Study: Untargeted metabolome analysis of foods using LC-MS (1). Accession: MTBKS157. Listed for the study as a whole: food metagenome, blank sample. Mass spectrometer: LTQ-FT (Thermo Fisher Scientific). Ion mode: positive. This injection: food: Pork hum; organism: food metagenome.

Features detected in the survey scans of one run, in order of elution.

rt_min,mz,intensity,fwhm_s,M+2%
12.90,575.159,1.0e5,25,-
12.90,387.009,8.3e4,25,-
12.96,307.083,1.6e5,11,-
12.96,1063.214,1.6e5,29,-
12.96,741.064,1.5e5,25,-
12.96,923.215,5.5e4,22,-
13.03,286.151,1.1e5,15,-
13.03,517.223,1.1e5,11,-
13.03,585.052,4.2e4,19,-
13.09,691.226,7.6e4,15,-
13.09,737.145,7.4e4,15,-
13.21,651.094,2.0e5,16,-
13.42,748.640,2.1e5,23,-
13.42,612.644,2.1e5,23,-
13.42,563.833,1.7e5,24,-
13.42,562.070,1.5e5,27,-
13.42,673.220,1.5e5,27,-
13.49,560.322,2.1e5,15,-
13.49,507.183,1.8e5,19,-
13.49,561.193,1.6e5,19,-
13.49,677.020,1.5e5,24,-
13.49,560.755,1.4e5,15,-
13.49,675.750,1.3e5,31,-
13.73,280.129,3.0e4,17,-
13.79,259.092,5.4e4,17,-
13.79,227.114,4.2e4,169,-
13.79,349.054,3.0e4,49,-
13.84,474.181,1.1e5,20,-
13.84,518.146,3.9e4,19,-
13.84,959.672,3.7e4,38,-
13.84,533.254,3.6e4,23,-
13.84,171.076,2.8e4,17,-
13.90,368.124,6.2e4,198,-
13.96,614.738,3.9e4,61,-
13.96,203.139,2.3e4,15,-
13.96,530.173,2.0e4,35,-
14.01,638.284,8.8e4,15,-
14.01,173.128,4.9e4,15,-
14.01,691.222,3.9e4,119,-
14.01,846.070,1.8e4,34,-
14.05,132.102,5.7e4,15,-
14.05,215.138,4.3e4,28,-
14.14,279.100,6.4e4,15,-
14.14,654.244,1.9e4,32,-
14.20,253.118,7.7e4,22,-
14.20,283.128,5.0e4,15,-
14.20,265.085,2.9e4,13,-
14.20,693.180,2.1e4,41,-
14.20,851.317,1.7e4,19,-
14.20,261.037,1.6e4,13,-
14.25,345.138,1.3e5,31,-
14.25,492.191,8.0e4,66,-
14.25,689.268,6.9e4,22,-
14.25,443.115,5.8e4,22,-
14.25,605.168,4.6e4,29,-
14.25,597.248,4.6e4,26,-
14.25,669.239,3.6e4,45,-
14.25,609.216,2.6e4,21,-
14.25,727.225,2.1e4,30,-
14.25,281.063,2.0e4,16,-
14.30,831.292,9.2e4,28,-
14.30,362.165,8.6e4,126,-
14.30,311.123,2.7e4,30,-
14.30,524.218,2.5e4,23,-
14.36,853.276,8.9e4,44,-
14.36,383.094,8.0e4,132,-
14.36,297.108,2.5e4,53,-
14.36,848.326,1.7e4,27,-
14.42,962.392,8.8e4,17,-
14.42,627.151,2.7e4,61,-
14.42,690.524,1.9e4,39,-
14.42,571.243,1.7e4,58,-
14.48,132.102,5.3e4,26,-
14.48,173.128,5.3e4,23,-
14.48,562.950,4.7e4,13,-
14.48,314.180,3.6e4,33,-
14.48,351.175,3.0e4,20,-
14.48,522.379,2.5e4,54,-
14.48,675.745,2.5e4,58,-
14.48,560.754,1.9e4,43,-
14.48,874.297,1.9e4,52,-
14.48,966.123,1.5e4,27,-
14.53,711.250,2.1e5,175,-
14.53,638.285,1.4e5,26,-
14.53,800.335,3.3e4,20,-
14.53,612.647,2.9e4,34,-
14.58,474.217,1.8e4,20,-
14.61,873.301,4.5e4,105,-
14.65,369.125,1.7e4,63,-
14.65,586.194,1.3e4,16,-
14.69,873.306,4.1e4,68,-
14.69,769.208,3.5e4,79,-
14.74,593.227,2.3e4,58,-
14.74,493.195,1.3e4,40,-
14.74,283.019,1.3e4,43,-
14.80,529.172,9.9e4,197,-
14.80,245.135,1.7e4,163,-
14.85,425.079,4.1e4,76,-
14.85,665.113,1.4e4,37,-
14.85,263.025,1.4e4,25,-
